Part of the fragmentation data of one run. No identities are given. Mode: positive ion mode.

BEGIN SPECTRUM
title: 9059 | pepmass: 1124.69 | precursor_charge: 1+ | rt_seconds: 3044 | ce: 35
m/e	Intensity
1106.65	22
1105.96	3
1066.50	100
1038.68	3
995.60	7
END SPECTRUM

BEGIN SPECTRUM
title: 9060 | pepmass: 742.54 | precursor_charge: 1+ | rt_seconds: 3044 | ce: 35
m/e	Intensity
601.39	100
END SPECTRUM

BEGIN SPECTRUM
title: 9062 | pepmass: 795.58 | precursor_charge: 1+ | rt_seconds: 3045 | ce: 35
m/e	Intensity
777.72	17
776.72	18
760.05	13
749.33	14
616.62	100
615.50	69
598.45	19
548.41	14
519.60	22
517.22	78
END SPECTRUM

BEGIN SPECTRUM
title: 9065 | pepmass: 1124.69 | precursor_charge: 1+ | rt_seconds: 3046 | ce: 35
m/e	Intensity
1106.59	24
1066.56	100
995.71	6
END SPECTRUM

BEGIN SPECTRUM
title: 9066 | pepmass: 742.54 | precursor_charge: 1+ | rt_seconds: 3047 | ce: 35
m/e	Intensity
601.42	100
END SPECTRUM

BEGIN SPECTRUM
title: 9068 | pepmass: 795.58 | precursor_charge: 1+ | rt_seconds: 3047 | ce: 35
m/e	Intensity
777.21	17
749.26	14
616.54	100
615.44	21
598.56	23
597.54	9
519.29	22
517.30	24
506.65	8
335.13	13
END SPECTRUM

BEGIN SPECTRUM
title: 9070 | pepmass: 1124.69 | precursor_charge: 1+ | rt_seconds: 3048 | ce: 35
m/e	Intensity
1106.59	28
1096.58	5
1066.58	100
1065.66	13
1038.65	4
995.55	7
END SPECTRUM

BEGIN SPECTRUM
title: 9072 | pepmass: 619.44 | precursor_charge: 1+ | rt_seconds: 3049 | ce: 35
m/e	Intensity
601.38	100
600.40	29
583.55	21
539.43	35
527.32	28
526.28	40
407.25	13
353.20	15
352.18	26
221.17	16
END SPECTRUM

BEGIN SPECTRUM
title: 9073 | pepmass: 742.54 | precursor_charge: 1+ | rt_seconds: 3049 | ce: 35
m/e	Intensity
601.39	100
END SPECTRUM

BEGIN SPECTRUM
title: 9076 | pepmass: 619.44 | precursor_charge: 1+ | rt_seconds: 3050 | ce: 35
m/e	Intensity
601.41	100
600.53	50
583.33	29
539.31	51
527.43	38
526.37	61
407.21	29
353.32	26
352.27	45
221.02	26
END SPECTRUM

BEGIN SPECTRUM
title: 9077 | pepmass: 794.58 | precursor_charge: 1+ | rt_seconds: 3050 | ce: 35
m/e	Intensity
776.77	11
759.26	19
751.18	6
749.69	7
653.10	10
615.30	100
597.41	13
553.78	18
519.07	9
445.08	5
END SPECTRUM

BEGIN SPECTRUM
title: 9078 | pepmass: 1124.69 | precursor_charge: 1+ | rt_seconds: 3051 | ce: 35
m/e	Intensity
1106.60	28
1096.61	3
1066.53	100
995.74	7
END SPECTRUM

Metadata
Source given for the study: Spinacia oleracea
Instrument: LTQ-FT (Thermo Fisher Scientific)
Sample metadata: cultivar: Nihon; tissue: leaf; organism: Spinacia oleracea
Study: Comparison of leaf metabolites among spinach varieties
